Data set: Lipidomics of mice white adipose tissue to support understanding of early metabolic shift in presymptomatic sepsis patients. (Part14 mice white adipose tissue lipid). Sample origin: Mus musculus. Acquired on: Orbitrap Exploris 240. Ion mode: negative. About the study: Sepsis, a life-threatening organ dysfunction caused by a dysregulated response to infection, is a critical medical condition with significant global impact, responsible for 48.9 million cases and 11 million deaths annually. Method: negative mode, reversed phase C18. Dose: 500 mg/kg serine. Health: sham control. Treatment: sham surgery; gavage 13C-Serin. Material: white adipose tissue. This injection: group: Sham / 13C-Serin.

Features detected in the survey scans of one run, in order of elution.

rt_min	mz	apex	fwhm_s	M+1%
2.68	210.950	7.1e5	31	-
2.68	533.292	3.3e5	5	32
2.68	341.049	2.9e5	30	-
2.68	595.262	2.3e5	5	32
2.68	671.099	1.7e5	5	-
2.70	221.842	5.7e5	31	-
2.70	550.282	1.8e5	5	40
2.74	478.110	3.9e5	5	22
2.74	448.168	3.6e5	4	21
2.74	429.244	2.4e5	4	24
2.74	442.132	2.2e5	5	26
2.74	635.542	1.6e5	3	-
2.74	436.144	1.4e5	5	21
2.77	600.244	1.6e5	4	40
2.79	221.025	8.8e5	5	6
2.79	225.897	5.9e5	3	-
2.79	680.057	5.6e5	3	52
2.79	239.949	5.2e5	3	-
2.79	215.868	4.6e5	31	-
2.79	231.931	3.6e5	3	-
2.79	493.242	3.2e5	32	-
2.79	205.988	2.4e5	3	-
2.79	227.894	2.0e5	3	-
2.79	361.889	1.9e5	3	-
2.79	670.028	1.9e5	5	68
2.79	262.858	1.8e5	4	-
2.79	512.166	1.6e5	30	33
2.79	241.946	1.5e5	7	-
2.79	651.103	1.4e5	7	61
2.79	522.196	1.4e5	8	-
2.79	313.968	1.4e5	28	-
2.79	323.997	1.3e5	3	-
2.82	299.002	2.4e5	41	-
2.82	261.892	1.8e5	29	-
2.83	440.155	8.9e5	4	23
2.83	476.132	6.3e5	4	21
2.83	502.138	1.8e5	40	-
2.83	480.125	1.7e5	5	23
2.85	554.143	2.8e5	5	31
2.85	564.171	1.6e5	5	32
2.89	743.134	1.5e5	7	-
2.89	836.076	1.5e5	7	59
2.90	769.127	3.7e5	5	-
2.90	752.081	3.3e5	7	60
2.90	779.028	1.4e5	5	-
2.92	203.087	7.8e5	5	-
2.92	794.030	7.6e5	6	70
2.92	757.024	5.4e5	6	53
2.92	203.074	3.2e5	3	-
2.92	697.127	3.0e5	5	-
2.92	225.025	1.4e5	6	-
2.92	227.494	1.3e5	4	-
2.93	1289.277	8.9e5	5	103
2.93	769.995	8.5e5	6	56
2.93	742.051	6.4e5	6	54
2.93	681.156	5.6e5	5	-
2.93	804.058	5.4e5	5	49
2.93	793.110	4.2e5	5	60
2.93	240.059	3.8e5	4	-
2.93	241.057	3.1e5	4	-
2.93	741.135	2.9e5	5	64
2.93	767.053	2.6e5	6	-
2.93	822.063	2.4e5	7	51
2.93	699.049	2.1e5	3	-
2.93	1271.230	2.1e5	3	-
2.93	812.034	2.0e5	7	72
2.93	201.071	2.0e5	5	-
2.93	709.078	1.8e5	4	67
2.93	636.151	1.7e5	4	-
2.93	680.158	1.7e5	5	-
2.93	767.153	1.7e5	7	-
2.93	672.149	1.6e5	5	-
2.93	701.047	1.5e5	3	-
2.93	755.036	1.5e5	6	-
2.93	689.137	1.4e5	5	65
2.93	294.885	1.3e5	18	-
2.93	771.066	1.3e5	7	-
2.94	732.022	4.4e5	6	70
2.94	682.156	4.1e5	3	63
2.94	775.104	4.0e5	5	60
2.94	699.124	3.6e5	5	55
2.94	635.150	2.4e5	5	-
2.94	770.129	2.1e5	5	65
2.94	224.028	2.1e5	3	-
2.94	232.764	1.9e5	45	-
2.94	780.026	1.8e5	5	-
2.94	255.770	1.6e5	7	-
2.94	1307.204	1.4e5	3	-
2.95	759.023	4.3e5	5	42
2.95	698.128	1.5e5	6	-
2.95	778.027	1.4e5	5	-
2.95	807.056	1.4e5	4	-
2.96	768.054	1.7e5	7	-
2.99	518.142	9.7e5	4	25
2.99	522.136	3.0e5	4	28
2.99	494.104	1.6e5	4	-
2.99	954.281	1.5e5	3	77
2.99	964.309	1.3e5	3	86
3.00	570.210	2.5e5	5	32
3.00	457.298	2.3e5	3	24
3.00	505.172	2.2e5	4	31
3.00	745.116	1.8e5	5	63
3.01	473.269	9.1e5	4	28
3.01	486.159	4.5e5	4	26
3.01	445.275	4.3e5	4	26
3.01	480.170	3.0e5	4	23
3.03	393.277	3.0e5	3	-
3.03	723.595	2.5e5	3	36
3.03	320.886	2.4e5	9	-
3.03	490.199	1.5e5	4	-
3.04	426.103	9.8e5	5	19
3.04	420.068	5.7e5	5	19
3.04	421.226	5.6e5	5	22
3.04	355.158	5.3e5	5	31
3.04	374.132	4.0e5	5	25
3.04	594.395	3.8e5	4	51
3.04	440.155	3.5e5	4	24
3.04	476.085	3.4e5	5	29
3.04	417.207	3.3e5	5	20
3.04	446.160	3.1e5	4	23
3.04	436.132	2.9e5	3	21
3.04	255.233	2.9e5	5	22
3.04	229.920	2.8e5	7	-
3.04	221.889	2.5e5	6	-
3.04	219.892	2.5e5	6	-
3.04	467.190	2.3e5	6	33
3.04	627.442	1.7e5	4	29
3.04	636.337	1.7e5	3	40
3.04	677.424	1.6e5	4	42
3.04	389.212	1.4e5	4	-
3.04	576.118	1.3e5	5	-
3.05	446.331	7.3e5	3	33
3.05	546.356	3.5e5	5	32
3.05	239.949	2.5e5	7	-
3.05	217.866	2.4e5	9	-
3.05	225.897	2.3e5	8	-
3.05	231.917	1.8e5	7	-
3.05	644.106	1.4e5	5	37
3.06	365.884	1.9e5	65	-
3.06	720.481	1.6e5	5	32
3.07	384.161	3.3e5	7	26
3.07	445.297	1.7e5	7	25
3.08	205.840	2.3e5	10	-
3.08	207.837	2.3e5	10	-
3.08	471.313	1.5e5	3	-
3.09	219.845	4.6e5	10	-
3.09	215.868	2.9e5	7	-
3.09	725.122	2.3e5	3	52
3.09	744.047	2.2e5	3	52
3.09	452.155	1.5e5	3	-
3.09	299.002	1.4e5	3	-
3.10	558.356	6.4e5	5	32
3.10	502.137	1.6e5	9	30
3.11	522.136	6.9e5	2	-
3.11	486.159	4.9e5	3	-
3.11	745.118	3.2e5	4	69
3.11	480.170	2.9e5	3	-
3.11	596.102	2.9e5	4	-
3.11	655.068	2.2e5	3	53
3.11	505.172	1.7e5	3	-
3.14	768.156	2.1e5	6	27
3.14	590.446	1.4e5	3	-
3.15	791.582	8.1e5	3	53
3.15	265.148	6.1e5	5	12
3.15	281.249	5.8e5	4	24
3.15	277.184	5.0e5	5	17
3.15	291.200	4.9e5	5	17
3.15	772.453	4.6e5	3	42
3.15	700.168	4.6e5	6	37
3.15	403.306	4.2e5	3	26
3.15	309.174	3.6e5	5	14
3.15	293.179	3.3e5	5	13
3.15	440.889	3.2e5	27	-
3.15	1470.182	2.9e5	3	77
3.15	807.576	2.8e5	5	-
3.15	372.901	2.7e5	33	-
3.15	739.566	2.6e5	5	49
3.15	523.252	2.4e5	6	24
3.15	248.900	2.4e5	6	-
3.15	762.425	2.3e5	3	45
3.15	633.488	2.3e5	3	46
3.15	508.281	2.1e5	3	-
3.15	781.557	2.1e5	4	50
3.15	841.489	2.0e5	3	76
3.15	1081.904	1.9e5	3	63
3.15	378.918	1.9e5	17	-
3.15	790.586	1.7e5	3	-
3.15	936.419	1.6e5	4	54
3.15	343.995	1.6e5	7	-
3.15	840.486	1.5e5	3	-
3.15	789.444	1.5e5	3	49
3.15	397.226	1.5e5	4	-
3.15	677.139	1.4e5	4	-
3.15	780.520	1.4e5	3	-
3.15	639.557	1.3e5	3	-
3.16	457.226	7.7e5	4	33
3.16	632.181	6.5e5	6	32
3.16	242.943	5.3e5	105	7
3.16	457.297	3.1e5	7	27
3.16	305.216	3.1e5	5	18
3.16	353.200	2.4e5	5	-
3.16	310.931	2.2e5	41	-
3.16	337.205	1.8e5	5	-
3.16	868.431	1.4e5	3	57
3.16	648.154	1.3e5	6	34
3.17	235.926	6.8e5	20	-
3.17	570.211	6.5e5	6	30
3.17	249.978	6.0e5	14	-
3.17	445.275	3.4e5	7	25
3.17	381.174	3.2e5	3	26
3.17	541.257	2.2e5	6	23
3.17	231.932	1.9e5	5	-
3.17	638.198	1.4e5	6	-
3.18	859.458	2.9e5	5	61
3.18	857.462	2.2e5	5	84
3.18	443.223	1.3e5	3	-
3.19	486.159	5.1e5	4	29
3.19	480.170	3.0e5	4	30
3.19	560.181	1.4e5	8	-
3.20	522.136	8.6e5	5	26
3.20	445.297	5.6e5	4	27
3.20	471.313	2.9e5	4	35
3.20	442.090	2.8e5	4	21
3.20	505.172	2.0e5	4	30
3.20	516.147	1.6e5	3	24
3.20	444.301	1.4e5	3	-
3.20	410.177	1.4e5	5	-
3.20	541.148	1.4e5	7	-
3.21	516.127	4.0e5	4	26
3.21	544.139	2.8e5	5	34
3.21	526.155	2.6e5	3	20
3.21	543.145	1.8e5	4	-
3.21	517.258	1.4e5	3	-
3.22	542.142	2.5e5	3	-
3.22	552.171	1.4e5	3	-
3.22	744.046	1.4e5	3	-
3.23	647.109	5.4e5	3	-
3.23	725.125	5.4e5	3	56
3.23	651.102	4.3e5	6	58
3.23	670.028	4.2e5	3	52
3.23	681.057	2.4e5	3	-
3.24	567.088	7.1e5	3	56
3.24	463.095	5.0e5	3	44
3.24	401.263	2.9e5	4	-
3.24	594.123	2.3e5	3	-
3.25	571.111	6.4e5	6	46
3.25	493.242	4.9e5	16	32
3.25	593.121	3.6e5	3	-
3.25	446.238	3.3e5	6	-
3.25	257.819	2.1e5	16	-
3.25	370.181	2.0e5	5	-
3.25	494.106	1.9e5	17	-
3.25	239.903	1.9e5	9	-
3.25	365.884	1.8e5	14	-
3.25	410.125	1.8e5	4	-
3.25	201.071	1.7e5	4	-
3.25	508.876	1.7e5	5	-
3.25	271.921	1.6e5	5	-
3.25	492.109	1.6e5	31	-
3.26	456.131	9.0e5	5	29
3.26	210.950	7.8e5	30	-
3.26	203.087	7.4e5	3	-
3.26	256.955	6.3e5	31	-
3.26	501.235	4.7e5	3	27
3.26	221.025	4.5e5	32	-
3.26	502.137	4.2e5	30	26
3.26	225.897	4.1e5	14	-
3.26	217.866	4.0e5	30	-
3.26	491.090	3.9e5	4	-
3.26	466.159	3.3e5	5	-
3.26	670.352	3.2e5	3	48
3.26	229.874	3.1e5	14	-
3.26	229.921	3.1e5	32	-
3.26	519.245	2.7e5	4	-
3.26	512.166	2.6e5	10	-
3.26	203.074	2.4e5	3	-
3.26	671.486	2.4e5	3	-
3.26	492.090	2.3e5	3	52
3.26	736.518	2.0e5	3	-
3.26	241.947	1.8e5	5	-
3.26	223.840	1.6e5	14	-
3.26	491.359	1.6e5	5	-
3.26	520.246	1.5e5	3	-
3.26	575.107	1.5e5	5	-
3.26	461.116	1.4e5	22	-
3.26	371.065	1.4e5	5	-
3.26	227.494	1.4e5	2	-
3.28	219.845	9.0e5	30	-
3.28	239.949	3.9e5	12	-
3.28	627.268	3.0e5	3	-
3.28	680.381	2.8e5	4	64
3.28	455.134	2.7e5	5	-
3.28	231.917	2.1e5	30	-
3.28	227.894	1.5e5	6	-
3.28	402.095	1.4e5	5	-
3.29	221.842	5.7e5	31	-
3.29	297.047	5.4e5	4	-
3.29	680.057	4.6e5	6	-
3.29	629.265	2.7e5	3	43
3.29	595.100	2.3e5	4	58
3.29	224.028	1.8e5	6	-
3.29	682.056	1.8e5	6	-
3.29	734.476	1.7e5	3	-
3.29	298.047	1.4e5	5	-
3.29	638.833	1.4e5	8	-
3.29	225.025	1.3e5	5	-
3.30	745.117	1.8e5	3	-
3.30	746.117	1.7e5	3	-
3.31	255.822	2.0e5	15	-
3.33	731.065	4.1e5	4	74
3.34	821.115	1.6e5	4	73
3.34	642.107	1.3e5	4	-
3.35	785.092	6.0e5	3	59
3.35	534.136	2.6e5	4	-
3.35	707.076	1.8e5	3	51
3.36	530.142	8.7e5	4	27
3.36	540.171	5.7e5	3	27
3.36	459.313	4.5e5	3	23
3.36	805.993	2.0e5	3	63
3.36	531.275	1.7e5	3	-
3.36	473.251	1.6e5	4	30
3.36	472.118	1.4e5	4	38
3.40	221.889	1.3e5	30	-
3.40	219.892	1.3e5	30	-
3.41	205.840	4.5e5	31	-
3.42	207.837	4.7e5	31	-
3.42	640.036	1.9e5	4	52
3.43	621.111	2.2e5	4	51
3.43	632.004	1.6e5	3	37
3.44	744.047	5.9e5	3	66
3.44	734.018	2.5e5	3	62
3.44	341.049	2.0e5	9	-
3.44	303.939	1.4e5	7	-
3.45	739.992	8.2e5	3	38
3.45	754.075	4.0e5	3	56
3.45	769.032	1.4e5	3	-
3.45	297.047	1.4e5	7	-
3.45	824.043	1.3e5	3	-
3.46	560.372	8.2e5	5	31
3.46	203.087	4.9e5	4	-
3.46	710.476	3.1e5	3	42
3.46	639.128	2.2e5	5	39
3.46	203.074	1.8e5	4	-
3.46	201.071	1.6e5	3	-
3.46	796.008	1.4e5	4	70
3.46	770.107	1.4e5	4	-
3.47	593.122	5.0e5	5	58
3.47	532.139	2.9e5	6	33
3.47	771.109	1.6e5	4	68
3.47	595.099	1.6e5	4	-
3.47	683.134	1.5e5	4	63
3.48	704.486	1.6e5	4	-
3.51	557.291	6.2e5	5	34
3.51	610.194	5.1e5	5	49
3.51	600.165	4.3e5	5	50
3.51	570.181	2.5e5	5	24
3.51	554.163	2.2e5	5	24
3.51	579.164	2.0e5	5	37
3.51	620.223	1.9e5	5	44
3.51	507.368	1.8e5	3	35
3.52	484.333	5.1e5	4	-
3.52	553.316	3.8e5	5	36
3.52	601.298	3.7e5	5	30
3.52	475.300	2.2e5	4	38
3.52	604.159	1.4e5	5	34
3.53	717.105	7.1e5	4	72
3.53	707.076	6.7e5	4	64
3.53	215.868	5.6e5	31	-
3.53	785.092	4.1e5	4	75
3.53	770.016	2.4e5	4	67
3.53	732.461	2.3e5	4	52
3.53	741.062	1.9e5	4	63
3.53	734.096	1.7e5	3	69
3.53	490.357	1.4e5	3	-
3.54	759.987	2.2e5	4	62
3.54	731.065	1.6e5	4	48
3.55	299.002	2.2e5	32	-
3.57	681.078	2.0e5	3	49
3.58	461.251	2.3e5	5	20
3.58	700.002	2.1e5	4	62
3.58	470.146	1.9e5	5	31
3.59	590.259	2.0e5	4	36
3.59	626.234	1.4e5	4	31
3.60	261.892	2.3e5	31	-
3.61	558.174	7.7e5	4	28
3.61	487.345	3.1e5	4	33
3.61	568.204	3.0e5	4	29
3.61	640.036	1.5e5	4	44
3.63	562.168	2.4e5	4	32
3.63	621.111	1.3e5	4	43
3.66	556.158	4.2e5	3	-
3.66	558.154	2.9e5	3	28
3.67	729.471	1.5e5	4	50
3.69	466.171	1.8e5	3	-
3.69	263.889	1.5e5	31	-
3.71	708.460	3.2e5	3	48
3.72	538.411	8.0e5	5	42
3.72	826.100	2.4e5	6	-
3.72	843.150	2.0e5	5	74
3.72	864.071	1.6e5	5	-
